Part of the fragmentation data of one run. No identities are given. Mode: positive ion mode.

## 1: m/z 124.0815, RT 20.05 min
M/Z	INTENSITY
79.0544	9.8
83.0601	15.6
122.0967	100.0

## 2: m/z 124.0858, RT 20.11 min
M/Z	INTENSITY
83.0603	5.4
106.0654	2.8
122.0965	33.1
124.0871	100.0

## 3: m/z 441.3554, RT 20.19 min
M/Z	INTENSITY
441.3554	100.0

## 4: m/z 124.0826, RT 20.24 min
M/Z	INTENSITY
82.0657	8.4
83.0604	22.7
106.0652	10.7
122.0966	100.0

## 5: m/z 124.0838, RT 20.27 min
M/Z	INTENSITY
83.0605	6.5
106.0649	3.6
122.0965	30.6
124.0870	100.0

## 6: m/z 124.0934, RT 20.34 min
M/Z	INTENSITY
79.0536	9.0
83.0602	15.4
122.0965	100.0

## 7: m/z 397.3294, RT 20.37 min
M/Z	INTENSITY
397.3297	100.0

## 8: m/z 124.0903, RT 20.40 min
M/Z	INTENSITY
82.0649	2.6
83.0605	8.7
122.0967	31.1
124.0871	100.0

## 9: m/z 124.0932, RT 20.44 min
M/Z	INTENSITY
82.0650	10.9
83.0601	13.0
106.0654	11.0
122.0967	100.0

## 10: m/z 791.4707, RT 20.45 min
M/Z	INTENSITY
489.2462	8.1
543.2938	4.4
791.4703	100.0

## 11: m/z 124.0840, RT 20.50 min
M/Z	INTENSITY
79.0538	2.2
82.0645	2.5
83.0601	4.8
122.0965	32.0
124.0870	100.0

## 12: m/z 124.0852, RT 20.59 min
M/Z	INTENSITY
82.0653	3.6
83.0603	7.6
106.0656	5.4
122.0965	35.9
124.0870	100.0

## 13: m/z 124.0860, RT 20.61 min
M/Z	INTENSITY
83.0602	6.0
106.0648	3.3
122.0966	29.2
124.0869	100.0

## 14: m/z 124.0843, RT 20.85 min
M/Z	INTENSITY
77.0385	2.7
82.0646	2.9
83.0601	7.3
122.0965	37.5
124.0870	100.0

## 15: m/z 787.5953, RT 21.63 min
M/Z	INTENSITY
90.9765	5.3
226.9522	8.3
786.0319	6.2
787.6001	100.0

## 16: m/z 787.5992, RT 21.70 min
M/Z	INTENSITY
90.9764	5.6
226.9508	10.1
242.9271	5.2
786.0295	5.3
787.5986	100.0

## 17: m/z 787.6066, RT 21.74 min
M/Z	INTENSITY
90.9769	4.1
226.9520	6.4
787.5989	100.0

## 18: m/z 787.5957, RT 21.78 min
M/Z	INTENSITY
90.9764	4.0
226.9512	8.4
787.6002	100.0

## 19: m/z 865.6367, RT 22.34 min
M/Z	INTENSITY
593.2753	4.7
799.6744	9.3
800.6834	4.8
863.6713	4.7
865.6318	100.0

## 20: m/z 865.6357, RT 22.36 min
M/Z	INTENSITY
563.4064	4.9
593.2714	5.5
799.6779	8.4
865.6307	100.0

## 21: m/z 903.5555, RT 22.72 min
M/Z	INTENSITY
420.2302	17.2
421.2377	18.0
451.2122	24.7
465.2283	31.4
466.2321	13.4
488.2200	13.1
493.2593	15.3
503.2442	41.7
504.2475	16.0
523.2341	13.1
537.2491	29.2
538.2550	20.4
565.2443	12.2
625.2647	70.7
626.2678	28.6
885.5515	34.2
886.5545	19.6
903.5616	100.0

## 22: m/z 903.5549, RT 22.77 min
M/Z	INTENSITY
405.2068	13.6
420.2297	20.6
421.2376	20.4
451.2122	30.2
465.2278	38.7
488.2197	13.4
493.2595	20.0
503.2439	47.9
504.2466	17.9
523.2331	17.0
537.2491	29.8
538.2543	22.0
565.2445	13.4
625.2648	72.7
626.2681	27.3
885.5518	35.0
886.5547	19.7
903.5620	100.0

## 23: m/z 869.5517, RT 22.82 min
M/Z	INTENSITY
444.2310	12.0
445.2377	11.9
459.2176	15.2
459.2541	12.7
460.2241	10.6
461.2318	6.2
472.2256	7.2
473.2336	17.8
474.2390	12.9
487.2495	53.7
488.2529	20.0
489.2287	5.7
531.2396	13.0
532.2452	8.3
591.2607	18.2
592.2646	8.8
593.2756	13.4
869.5581	100.0

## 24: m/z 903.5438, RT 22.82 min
M/Z	INTENSITY
405.2074	17.0
420.2307	29.5
421.2376	31.8
451.2127	42.7
465.2282	49.4
466.2318	17.4
488.2202	20.0
493.2590	28.2
503.2441	68.2
504.2472	25.0
523.2338	21.5
537.2493	42.1
538.2552	29.7
565.2442	18.5
625.2655	100.0
626.2685	39.3
885.5524	47.2
886.5556	30.3

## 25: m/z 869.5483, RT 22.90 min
M/Z	INTENSITY
429.2076	6.4
430.2137	5.9
444.2300	12.4
445.2381	14.2
458.2458	5.3
459.2173	12.6
459.2539	13.1
460.2233	7.7
472.2250	7.0
473.2327	19.2
474.2388	10.8
487.2490	52.7
488.2523	20.9
531.2391	13.1
532.2437	9.1
591.2603	18.0
592.2637	6.5
869.5568	100.0

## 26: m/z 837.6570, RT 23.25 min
M/Z	INTENSITY
90.9765	27.8
158.9643	6.4
226.9512	31.4
294.9385	6.2
317.2071	5.0
362.9263	26.3
430.9138	17.7
835.5721	6.1
835.6404	13.0
836.0782	9.0
837.6567	100.0

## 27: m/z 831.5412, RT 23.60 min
M/Z	INTENSITY
417.2076	5.2
431.1870	10.2
432.1915	7.4
433.2379	12.0
434.2432	6.8
445.2025	12.8
446.2092	10.1
447.2164	9.1
459.2181	6.4
460.2243	17.6
461.2327	13.5
462.2377	5.3
473.2343	7.6
505.2230	10.4
533.2555	4.9
831.5419	100.0

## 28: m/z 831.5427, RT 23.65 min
M/Z	INTENSITY
417.2062	4.8
431.1864	8.1
431.2229	4.8
432.1928	5.4
433.2371	11.5
434.2444	5.7
445.2018	15.4
445.2384	5.6
446.2071	11.3
447.2149	9.3
448.2212	4.5
459.2167	7.8
460.2243	20.9
461.2319	15.3
473.2343	4.4
505.2218	5.3
533.2532	6.5
831.5415	100.0

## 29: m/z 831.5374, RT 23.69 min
M/Z	INTENSITY
417.2070	6.9
418.2140	5.5
431.1857	13.2
431.2216	5.1
432.1940	7.3
433.2385	17.3
434.2429	6.9
445.2040	16.5
445.2378	4.9
446.2091	14.9
447.2165	11.3
459.2177	12.7
460.2256	18.6
461.2333	20.2
473.2338	6.0
505.2214	10.0
533.2559	6.6
831.5427	100.0

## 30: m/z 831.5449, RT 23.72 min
M/Z	INTENSITY
431.1856	12.6
431.2245	5.0
432.1936	5.9
433.2393	16.0
445.2016	14.6
446.2088	10.7
447.2172	6.8
459.2208	11.1
460.2254	14.4
461.2321	15.3
462.2349	7.1
473.2358	7.0
505.2221	8.2
533.2546	5.8
831.5425	100.0

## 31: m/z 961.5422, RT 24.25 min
M/Z	INTENSITY
510.2021	32.6
511.2057	12.4
523.2088	6.1
524.2170	15.5
525.2214	6.6
539.2405	58.4
540.2450	23.3
561.2231	8.7
605.2084	4.8
615.2550	28.7
616.2612	10.5
619.2271	8.3
893.5536	100.0
894.5565	60.8
895.5610	17.1
915.5353	27.1
916.5397	17.1
917.5427	6.3

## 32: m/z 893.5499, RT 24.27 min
M/Z	INTENSITY
495.1791	4.0
509.1943	4.2
510.2028	24.5
511.2064	8.5
512.2132	2.1
523.2100	3.2
524.2184	12.6
525.2215	4.0
538.2338	3.4
539.2425	100.0
540.2458	35.1
541.2488	6.5
583.2316	3.2
614.2503	4.2
615.2585	30.2
616.2617	12.0
617.2662	2.2
893.5563	57.2

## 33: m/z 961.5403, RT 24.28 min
M/Z	INTENSITY
510.2029	38.1
511.2057	11.6
524.2166	20.1
538.2342	7.1
539.2419	76.5
540.2452	23.7
541.2477	7.7
561.2246	7.4
605.2126	7.7
615.2570	25.7
616.2607	9.8
619.2284	7.6
637.2379	6.6
893.5540	100.0
894.5586	64.2
895.5612	19.6
915.5366	33.4
916.5388	20.5

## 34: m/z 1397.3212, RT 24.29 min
M/Z	INTENSITY
539.2419	100.0
540.2457	39.3
541.2485	10.9
561.2248	7.6
893.5546	31.1
894.5587	22.9
895.5621	9.8
915.5392	11.1
916.5391	6.5
961.5415	5.3

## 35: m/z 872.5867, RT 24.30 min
M/Z	INTENSITY
431.1867	26.9
432.1924	15.3
433.2386	31.5
434.2438	15.3
445.2024	34.0
446.2088	29.3
447.2169	26.6
459.2181	53.3
460.2250	79.6
461.2320	63.8
462.2362	19.1
505.2235	26.8
533.2551	64.8
534.2584	25.8
592.2685	20.7
593.2759	67.2
594.2794	25.6
872.5769	100.0

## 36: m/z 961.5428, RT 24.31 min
M/Z	INTENSITY
510.2026	30.6
511.2062	10.3
524.2189	16.3
539.2418	67.1
540.2446	22.7
541.2474	4.4
561.2234	7.1
605.2161	7.6
615.2569	24.7
616.2610	10.2
619.2299	7.6
637.2388	4.3
893.5545	100.0
894.5585	46.9
895.5600	19.4
915.5381	26.4
916.5404	18.2
917.5451	4.9

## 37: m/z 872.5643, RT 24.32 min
M/Z	INTENSITY
431.1866	24.2
433.2384	27.6
434.2436	14.4
445.2022	31.2
446.2085	26.5
447.2168	24.4
459.2179	48.8
460.2248	72.5
461.2318	57.4
462.2359	17.4
505.2231	25.2
533.2545	62.8
534.2579	24.6
592.2675	22.8
593.2749	70.0
594.2784	27.1
870.5640	15.5
872.5750	100.0

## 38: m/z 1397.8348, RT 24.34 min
M/Z	INTENSITY
539.2408	100.0
540.2442	37.0
541.2462	4.7
561.2207	7.6
562.2220	4.0
893.5532	37.9
894.5568	25.5
895.5593	8.3
915.5364	13.7
916.5407	5.9

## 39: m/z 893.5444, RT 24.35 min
M/Z	INTENSITY
495.1775	3.4
509.1944	5.2
510.2016	24.6
511.2053	7.6
523.2100	3.5
524.2172	12.3
525.2210	4.2
538.2332	3.6
539.2413	100.0
540.2442	35.3
541.2473	6.8
583.2314	3.6
614.2491	4.4
615.2568	30.3
616.2603	11.7
617.2626	2.4
893.5541	60.3

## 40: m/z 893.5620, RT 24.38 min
M/Z	INTENSITY
495.1788	3.1
509.1946	4.2
510.2018	21.9
511.2047	8.5
523.2092	3.1
524.2169	10.9
525.2203	3.8
538.2313	2.6
539.2411	100.0
540.2445	34.6
541.2472	6.1
583.2299	3.3
614.2483	4.5
615.2565	31.7
616.2595	13.2
617.2631	2.5
893.5538	57.0

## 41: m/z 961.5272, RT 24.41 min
M/Z	INTENSITY
510.2017	33.5
511.2064	9.8
524.2178	14.3
525.2207	5.6
539.2408	77.7
540.2440	31.2
541.2469	6.6
561.2222	6.3
605.2131	8.6
615.2579	28.2
616.2618	13.7
637.2372	5.2
893.5551	100.0
894.5579	68.4
895.5602	18.5
915.5361	31.1
916.5396	19.2
917.5377	6.5

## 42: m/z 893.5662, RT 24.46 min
M/Z	INTENSITY
495.1791	3.2
509.1954	4.2
510.2020	22.7
511.2058	7.9
523.2090	3.1
524.2177	11.9
525.2211	3.9
538.2338	3.1
539.2414	100.0
540.2443	35.4
541.2488	6.1
583.2313	3.4
614.2490	3.7
615.2569	33.0
616.2601	12.3
617.2635	2.6
893.5544	59.2

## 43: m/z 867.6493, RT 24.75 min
M/Z	INTENSITY
417.2081	8.9
431.1872	21.9
432.1936	9.7
433.2392	31.1
434.2455	8.5
445.2027	35.7
446.2103	22.8
447.2174	20.9
459.2184	54.9
460.2257	71.4
461.2337	46.7
473.2343	13.2
505.2240	30.7
519.2388	8.2
533.2551	73.2
592.2672	22.0
593.2758	100.0
594.2791	8.7

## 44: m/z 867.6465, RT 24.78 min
M/Z	INTENSITY
417.2070	7.5
431.1860	23.2
432.1934	7.3
432.2310	7.3
433.2386	28.7
445.2022	33.7
446.2098	22.4
447.2176	19.0
459.2180	49.4
460.2254	67.2
461.2335	45.8
473.2334	13.4
505.2238	26.8
519.2394	7.3
533.2546	74.6
592.2682	27.8
593.2759	100.0
867.6478	10.0

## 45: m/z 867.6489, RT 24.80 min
M/Z	INTENSITY
431.1863	24.8
432.1931	9.0
432.2296	8.7
433.2385	32.6
445.2018	38.0
446.2101	24.0
447.2175	24.1
459.2179	60.9
460.2254	84.7
461.2336	57.7
473.2329	17.3
505.2227	35.8
519.2392	9.4
533.2546	78.6
592.2681	23.1
593.2759	100.0
594.2800	9.0
867.6472	12.3

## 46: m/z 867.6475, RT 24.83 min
M/Z	INTENSITY
431.1858	23.5
431.2222	7.0
432.1950	8.3
432.2305	6.9
433.2383	27.1
445.2021	31.3
446.2100	18.8
447.2179	19.4
459.2179	46.8
460.2256	62.5
461.2332	41.3
473.2338	11.2
505.2234	25.8
533.2546	63.0
592.2686	18.4
593.2761	100.0
594.2800	6.5
867.6490	11.6

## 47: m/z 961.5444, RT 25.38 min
M/Z	INTENSITY
510.2028	23.3
511.2043	5.2
524.2175	12.0
525.2208	5.1
539.2412	34.8
540.2452	10.9
615.2583	16.2
616.2610	8.5
893.5560	100.0
894.5604	54.3
895.5628	16.2
915.5387	16.1
916.5447	10.2

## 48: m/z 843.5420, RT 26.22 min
M/Z	INTENSITY
405.2080	7.5
419.2225	4.1
420.2296	7.8
445.2029	7.9
447.2172	5.6
448.2215	5.0
460.2279	7.9
473.1972	10.6
487.2097	6.9
488.2200	15.7
491.2077	5.5
503.2440	53.2
504.2467	19.2
521.2552	8.1
565.2439	100.0
566.2484	39.2
567.2504	6.2
843.5424	16.6

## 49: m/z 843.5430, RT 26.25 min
M/Z	INTENSITY
405.2086	9.8
420.2312	9.9
433.2372	5.9
445.2040	8.1
447.2181	6.5
460.2260	9.6
461.2316	5.7
473.1972	8.8
488.2210	16.2
489.2244	5.3
491.2077	6.8
503.2447	51.4
504.2482	19.3
521.2563	7.8
565.2455	100.0
566.2493	33.2
567.2516	6.2
843.5410	18.1

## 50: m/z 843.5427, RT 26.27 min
M/Z	INTENSITY
405.2086	9.1
419.2234	6.9
420.2300	8.2
421.2359	6.0
445.2048	8.4
447.2191	7.1
460.2251	7.5
473.1982	9.6
487.2131	5.1
488.2216	18.7
489.2248	7.2
503.2450	57.2
504.2484	16.9
521.2552	7.6
565.2458	100.0
566.2485	44.1
567.2514	7.6
843.5431	13.9

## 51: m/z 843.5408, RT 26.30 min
M/Z	INTENSITY
405.2076	10.5
419.2223	6.0
420.2299	7.0
421.2357	5.2
445.2023	7.1
447.2170	7.6
460.2247	9.5
473.1971	9.7
488.2202	17.7
489.2225	6.8
491.2076	6.7
503.2438	55.5
504.2463	16.8
521.2532	7.0
565.2438	100.0
566.2473	37.0
567.2490	6.2
843.5428	15.2

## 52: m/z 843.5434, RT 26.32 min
M/Z	INTENSITY
405.2063	5.4
420.2299	6.9
445.2026	4.7
447.2174	4.8
460.2256	7.6
473.1964	7.0
487.2126	4.3
488.2191	12.7
489.2234	4.6
491.2054	5.5
503.2440	46.3
504.2472	17.9
505.2505	4.4
521.2538	5.9
565.2442	100.0
566.2476	39.4
567.2495	6.7
843.5414	17.6

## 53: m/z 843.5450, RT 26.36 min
M/Z	INTENSITY
405.2080	10.0
419.2228	6.3
420.2298	8.4
445.2020	6.9
447.2166	6.6
448.2238	5.0
460.2262	7.7
473.1972	10.3
488.2204	16.7
489.2234	4.8
491.2083	6.1
503.2437	50.9
504.2467	19.4
521.2546	6.3
565.2439	100.0
566.2475	35.9
567.2509	7.1
843.5423	14.7

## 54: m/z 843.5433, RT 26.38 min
M/Z	INTENSITY
405.2078	10.9
419.2232	4.7
420.2305	7.2
421.2354	4.4
445.2010	8.0
447.2178	5.8
460.2257	10.3
473.1974	6.6
488.2200	16.0
489.2230	6.2
491.2075	6.3
503.2441	57.3
504.2477	16.4
521.2551	6.0
565.2449	100.0
566.2475	35.1
567.2491	6.2
843.5408	13.9

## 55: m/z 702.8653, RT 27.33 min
M/Z	INTENSITY
90.9768	35.2
158.9644	10.6
226.9520	100.0
227.9557	3.2
294.9398	11.1
362.9267	23.1
430.9150	10.6

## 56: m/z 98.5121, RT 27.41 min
M/Z	INTENSITY
55.9343	8.6
57.9347	9.7
59.9302	4.5
68.9934	8.5
72.9371	44.2
77.9986	38.4
78.9989	11.3
81.9374	17.3
82.9965	13.0
83.9970	4.4
86.0064	5.3
87.0041	100.0
88.0042	25.6
89.0024	5.3
90.9481	3.3
96.0095	16.4
96.9998	3.7
97.0094	15.4

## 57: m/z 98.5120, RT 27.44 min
M/Z	INTENSITY
55.9342	9.0
57.9346	4.8
68.9936	9.5
70.9418	2.3
72.9371	44.0
77.9987	51.6
78.9989	5.9
81.9374	24.3
82.9965	26.6
86.0067	3.2
87.0039	100.0
88.0044	13.6
89.0022	4.1
90.9480	2.7
95.0115	2.7
96.0094	14.6
96.9994	3.4
97.0097	7.1

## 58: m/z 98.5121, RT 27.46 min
M/Z	INTENSITY
55.9344	3.4
68.9935	7.8
72.9371	28.7
77.9987	56.5
78.9991	7.1
81.9374	14.1
82.9965	26.9
83.9967	2.2
86.0062	4.1
87.0041	100.0
88.0045	8.9
96.0094	14.5
96.9997	5.1
97.0096	6.0

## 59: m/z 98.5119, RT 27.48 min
M/Z	INTENSITY
55.9345	4.7
68.9934	8.3
72.9370	24.4
77.0011	2.0
77.9986	50.2
78.9990	4.2
81.9376	15.1
82.9965	30.0
86.0063	3.9
87.0040	100.0
88.0043	8.3
89.0017	2.8
96.0094	14.8
96.9996	4.6
97.0093	3.1

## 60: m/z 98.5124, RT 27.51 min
M/Z	INTENSITY
55.9344	5.3
68.9935	6.9
72.9371	26.7
77.0009	2.1
77.9987	49.3
78.9989	4.0
81.9374	15.5
82.9966	23.3
86.0064	3.1
87.0040	100.0
88.0043	6.8
96.0093	15.9
96.9999	3.4
97.0094	3.0

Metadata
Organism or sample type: Pseudo-nitzschia multistriata
Instrument: Bruker Daltonics maXis series
Sample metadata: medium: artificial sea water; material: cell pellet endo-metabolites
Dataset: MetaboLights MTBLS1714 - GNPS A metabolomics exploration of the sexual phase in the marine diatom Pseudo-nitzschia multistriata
